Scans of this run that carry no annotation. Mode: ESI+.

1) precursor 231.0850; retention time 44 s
Vs, 70-100%: 231.0852. S, 30-70%: 84.9586. M, 10-30%: 86.0961	97.0278	162.9692	212.1274	98.0986	86.0608	114.0582	208.9744	98.0583	193.0021	181.0350	150.0662	148.0757	187.1383	143.9944	149.9868.

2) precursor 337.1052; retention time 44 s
Vs, 70-100%: 337.1076. S, 30-70%: 281.1502. M, 10-30%: 164.1068	282.1517	204.0523	335.1826	317.1743. W, 0-10%: 166.1171	221.0320	165.1091	317.1320	255.1355	318.1527	227.1381	126.0890	186.9637	137.0709	223.1271.

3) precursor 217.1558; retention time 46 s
Vs, 70-100%: 217.1572. S, 30-70%: 200.1259	171.1538	84.9607. M, 10-30%: 199.1119	128.0723	83.0503	202.0384	143.0018	198.1314	118.0866	126.0915	211.0130	195.0009	174.9804	146.0786	186.1075	198.1125.

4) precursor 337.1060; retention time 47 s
Vs, 70-100%: 337.1022. S, 30-70%: 281.1482	299.1631. M, 10-30%: 317.1772	335.1789	219.0204	142.0900	263.7761	173.1276	181.1053. W, 0-10%: 220.0816	202.0941	87.1012	158.0849	179.0271	263.1215	154.9636	140.1569.

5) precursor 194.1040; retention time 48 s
Vs, 70-100%: 145.0506. M, 10-30%: 127.0388	84.9599	162.0795. W, 0-10%: 149.0137	166.1211	164.9844	109.0752	137.0470	108.0846	132.0471	135.1145	151.1325	109.0273	118.9409	165.0148	113.0234	146.0507.

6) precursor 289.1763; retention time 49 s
Vs, 70-100%: 142.1208	237.1649	289.1753. S, 30-70%: 195.1137	82.0651	287.1664	109.0299	86.0984	126.0546	100.0751. M, 10-30%: 142.0840	109.0733	101.0808	197.1324	145.1329	141.9687	260.0248	86.0615.

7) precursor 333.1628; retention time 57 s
Vs, 70-100%: 149.0608. M, 10-30%: 105.0337	150.0625. W, 0-10%: 281.1503	299.1591	164.1098	166.0871	116.0702	317.1729	282.1554	136.0745	279.1400	120.0786	172.0948	200.1324	297.1470	201.1232	106.0416.

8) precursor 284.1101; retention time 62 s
Vs, 70-100%: 152.0564. S, 30-70%: 182.0781. M, 10-30%: 109.0741	147.0469	254.1872	137.0695	177.0580	184.0987	165.9767	98.0613	230.1124	240.1122	172.0942	175.0945	126.0273	213.0402	136.0334	262.1013.

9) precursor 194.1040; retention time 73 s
Vs, 70-100%: 145.0497. S, 30-70%: 127.0384. M, 10-30%: 84.9603	99.0447	183.0194. W, 0-10%: 146.0529	174.9904	164.9876	162.0809	146.9921	194.1001	135.0409	119.0040	128.9620	177.0722	170.9717	124.0531	94.0287.

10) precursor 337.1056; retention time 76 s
Vs, 70-100%: 337.1071. M, 10-30%: 170.9724	320.1640. W, 0-10%: 182.1175	299.1628	84.0796	289.1158	151.0331	204.0839	128.0698	281.1531	142.1230	189.1273	262.1272	191.1431	235.1377	149.1055	239.0461.

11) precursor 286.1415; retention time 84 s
Vs, 70-100%: 286.1387. S, 30-70%: 269.1533. M, 10-30%: 149.0587	142.1215	89.0417	143.0794	223.1461	246.9969	284.1121	217.0327	118.0845	195.1128	194.0894	207.1443	122.0989	173.0917	179.0853	99.0969.

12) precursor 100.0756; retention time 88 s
Vs, 70-100%: 100.0763. W, 0-10%: 85.0220.

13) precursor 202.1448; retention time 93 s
Vs, 70-100%: 156.1396. S, 30-70%: 202.1466. M, 10-30%: 159.9697	118.9451	157.9737	136.9554	142.0858	141.9591	128.0719	97.9689. W, 0-10%: 118.9718	156.1043	174.0133	154.9707	113.1228	177.9835	97.0825	121.1026.

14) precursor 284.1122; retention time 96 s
Vs, 70-100%: 284.1151. M, 10-30%: 137.0726. W, 0-10%: 269.1530	266.1092	121.0692	241.1091	109.1077	185.1142	130.0868	167.0808	170.0373	168.9687	224.1244	86.0850	156.9986	268.1289	200.0276	215.1154.

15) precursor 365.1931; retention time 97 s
Vs, 70-100%: 329.1752. S, 30-70%: 281.1538	311.1630	168.0723	94.0639	309.1490. M, 10-30%: 128.0694	303.1469	346.1545	143.0558	312.1712	170.0815	215.0049	136.9318	202.0088	203.1258	160.0900	347.1870.

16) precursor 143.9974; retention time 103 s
Vs, 70-100%: 84.9602. M, 10-30%: 127.0412	102.9697	101.0592. W, 0-10%: 88.0418	87.0610	109.0664	87.0296	107.0850	120.9789	121.0336	125.0973	94.0252	98.0596	135.0098	91.9413.

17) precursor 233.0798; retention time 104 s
Vs, 70-100%: 233.0806. M, 10-30%: 84.9574	208.9729	147.0013	142.1226	186.1478	162.9669	144.9564	197.9990	162.0073	86.0609	157.9998	183.0145	84.0430	85.0242	102.9484	114.9183	205.0410.

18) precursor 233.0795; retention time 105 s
Vs, 70-100%: 233.0806. S, 30-70%: 84.9578. M, 10-30%: 186.1504	162.0115	193.0023	125.9832	214.1458	83.0477	158.0783	196.0875	144.9567. W, 0-10%: 86.0546	88.9802	127.0006	146.9981	186.1115	208.9713	185.0517.

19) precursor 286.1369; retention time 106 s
Vs, 70-100%: 269.1554	253.1548	86.0965. S, 30-70%: 89.0418	169.0365	171.1548	205.2018	121.0660	121.0796	166.9601	124.0378	251.1364	271.1670	227.1206	230.1318	123.0533	134.9371	161.1068.

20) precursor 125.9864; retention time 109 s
Vs, 70-100%: 84.9596. M, 10-30%: 109.0280. W, 0-10%: 108.0439	84.9954	96.9939	99.0271	85.0647	85.9623	102.9604.

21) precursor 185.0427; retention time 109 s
Vs, 70-100%: 84.9591. M, 10-30%: 161.9674	125.9867	114.9565	84.9447	112.0811	100.0745	143.9991	129.0322	145.0187	100.9368	132.9665	100.0308	116.0442	81.0712	105.0335	111.0756	162.0108.

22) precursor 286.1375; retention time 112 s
Vs, 70-100%: 286.1399. S, 30-70%: 269.1522	249.1426. M, 10-30%: 240.1004	169.0327	122.0642	89.0455	258.1126	83.0644	213.0911	225.1242	228.1306	85.0444	143.0820	170.0769	180.1282	197.0309	242.1104.

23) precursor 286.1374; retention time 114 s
Vs, 70-100%: 286.1348. M, 10-30%: 169.0373	87.0545	183.1043	268.1174	229.1478	194.0959	284.1716	126.0298	167.0768	235.1313	115.0525	140.0709	193.1100	144.0943	205.1420	219.0328	105.0373.

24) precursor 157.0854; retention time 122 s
Vs, 70-100%: 157.0854. M, 10-30%: 120.0265	147.0003	144.9905	97.9967	98.9810	93.0190	99.9317	96.0823	143.0728	140.0736	115.0349	75.9613	99.0671	130.0663	138.1109	97.0628	141.1001.

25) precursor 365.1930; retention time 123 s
Vs, 70-100%: 281.1508. S, 30-70%: 329.1715	311.1634. M, 10-30%: 200.0945	330.1821	347.1859	164.1098	265.1532	258.1348	283.1342	132.0481	204.1414	123.0792	347.1373	122.0592	243.1012	99.0669	285.1449.

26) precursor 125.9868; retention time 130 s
Vs, 70-100%: 84.9594. M, 10-30%: 110.0814. W, 0-10%: 107.9519	104.0207	109.0761	97.9908	88.9547	85.0639	102.9734	82.0644	97.0682	119.0016	108.0825	97.0053	88.9336.

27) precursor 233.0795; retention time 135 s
Vs, 70-100%: 233.0806. M, 10-30%: 144.9564	84.9610	116.9666	100.9674	131.9757	163.0309	190.9571. W, 0-10%: 216.0945	128.0737	160.9880	183.0154	114.0344	140.0106	174.1056	178.0142	208.9752	96.9960.

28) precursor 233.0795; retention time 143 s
Vs, 70-100%: 233.0779. S, 30-70%: 84.9594	162.9684. M, 10-30%: 86.0955	181.0390	208.9810	77.0333	129.0896	215.0263	110.1087. W, 0-10%: 144.9536	183.0187	192.9820	196.0926	153.9554	166.9868	190.9674	145.0123.

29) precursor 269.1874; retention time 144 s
Vs, 70-100%: 269.1880. M, 10-30%: 114.0679	109.0744	112.0788	133.0780	123.0947	128.1076	179.1621. W, 0-10%: 181.0993	137.0691	151.0893	186.1146	132.9790	122.0850	98.9706	89.9408	138.0847	97.0755.

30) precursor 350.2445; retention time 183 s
Vs, 70-100%: 350.2458. S, 30-70%: 302.1598	128.1072. M, 10-30%: 137.1099	200.0909	86.0947	102.0931	83.0473	128.0725	122.0835	348.2547	179.1521	114.1033	125.1096. W, 0-10%: 182.1205	303.1624	85.0271	331.1677.

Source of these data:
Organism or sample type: Homo sapiens
Instrument: maXis
Study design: Fecal metabolomics of infants, comparing those who responded to rotavirus vaccine with those who did not. Stool extracts were profiled by untargeted LC-MS/MS alongside blanks and pooled QC samples.
Sample: cesarean delivery: No; clinical group: rotavirus vaccine responder; treatment: antibiotic use: <1 month; extract: 90% ethanol; material: stool
Data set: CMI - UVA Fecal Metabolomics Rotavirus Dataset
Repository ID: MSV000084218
